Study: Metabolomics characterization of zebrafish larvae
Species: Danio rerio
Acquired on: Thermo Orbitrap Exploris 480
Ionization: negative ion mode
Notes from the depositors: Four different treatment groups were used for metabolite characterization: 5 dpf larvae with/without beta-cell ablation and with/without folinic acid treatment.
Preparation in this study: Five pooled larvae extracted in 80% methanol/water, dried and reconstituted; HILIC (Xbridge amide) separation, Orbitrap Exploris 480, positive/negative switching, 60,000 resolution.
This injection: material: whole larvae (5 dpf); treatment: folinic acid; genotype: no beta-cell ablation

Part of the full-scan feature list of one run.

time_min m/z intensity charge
7.47 88.040 3.9e5 -
7.47 115.040 1.4e5 -
7.47 144.049 8.5e4 -
7.47 226.100 7.7e4 -
7.47 643.089 6.9e4 -
7.47 429.684 6.2e4 -
7.48 264.039 4.2e5 -
7.48 191.067 2.9e5 -
7.48 285.050 2.8e5 -
7.48 338.989 2.2e5 -
7.48 184.010 2.2e5 -
7.48 240.107 2.0e5 -
7.48 445.097 1.8e5 -
7.48 178.973 1.6e5 -
7.48 272.110 1.4e5 -
7.48 219.062 1.4e5 -
7.48 344.631 1.3e5 -
7.48 358.066 1.3e5 -
7.48 262.032 1.3e5 -
7.48 300.951 1.0e5 -
7.48 130.087 9.5e4 -
7.48 478.004 9.1e4 -
7.48 262.093 7.8e4 -
7.48 722.146 7.5e4 -
7.48 122.085 7.4e4 -
7.48 229.083 6.7e4 -
7.48 255.039 6.3e4 -
7.48 232.094 5.8e4 -
7.48 187.109 5.7e4 -
7.49 306.066 5.6e5 2
7.49 319.091 4.9e5 -
7.49 311.080 4.9e5 -
7.49 312.083 3.1e5 -
7.49 217.003 3.0e5 -
7.49 185.028 2.9e5 -
7.49 318.591 2.7e5 -
7.49 312.579 2.6e5 -
7.49 202.120 2.1e5 -
7.49 316.589 1.6e5 -
7.49 196.994 1.2e5 -
7.49 735.170 1.1e5 -
7.49 201.026 1.0e5 -
7.49 252.924 9.6e4 -
7.49 234.914 9.4e4 -
7.49 734.168 6.6e4 -
7.49 577.169 6.2e4 -
7.49 415.669 5.0e4 -
7.50 271.034 5.2e5 -
7.50 635.188 3.6e5 -
7.50 212.085 3.4e5 -
7.50 623.167 3.4e5 -
7.50 492.983 1.5e5 -
7.50 269.089 1.4e5 -
7.50 310.578 1.0e5 -
7.50 158.939 8.7e4 -
7.50 622.162 7.8e4 -
7.50 176.949 7.8e4 -
7.50 164.072 5.2e4 -
7.50 182.085 5.1e4 -
7.50 251.962 4.8e4 -
7.52 240.977 2.2e5 -
7.52 121.033 1.4e5 -
7.52 357.104 8.4e4 -
7.52 143.071 6.6e4 -
7.52 116.035 6.2e4 -
7.52 339.541 4.8e4 -
7.53 137.028 5.2e5 -
7.53 120.032 2.6e5 -
7.53 246.489 1.5e5 -
7.53 136.024 8.0e4 -
7.53 144.067 5.4e4 -
7.54 166.088 3.9e5 -
7.54 350.107 3.5e5 -
7.54 159.077 2.0e5 -
7.54 265.068 1.9e5 -
7.54 91.044 1.7e5 -
7.54 191.030 1.1e5 -
7.54 337.082 1.1e5 -
7.54 373.102 1.1e5 -
7.54 333.029 9.9e4 -
7.54 347.121 9.0e4 -
7.54 131.059 8.7e4 -
7.54 457.086 8.6e4 -
7.54 166.095 8.4e4 -
7.54 307.981 8.2e4 -
7.54 273.465 7.9e4 -
7.54 349.103 7.9e4 -
7.54 188.035 7.8e4 -
7.54 885.981 7.5e4 -
7.54 257.114 7.1e4 -
7.54 184.028 6.1e4 -
7.54 358.084 5.8e4 -
7.54 288.051 5.3e4 -
7.55 189.052 4.1e5 -
7.55 641.091 3.6e5 -
7.55 481.977 3.4e5 -
7.55 271.070 2.5e5 -
7.55 220.119 2.1e5 -
7.55 258.075 2.1e5 -
7.55 365.136 1.9e5 -
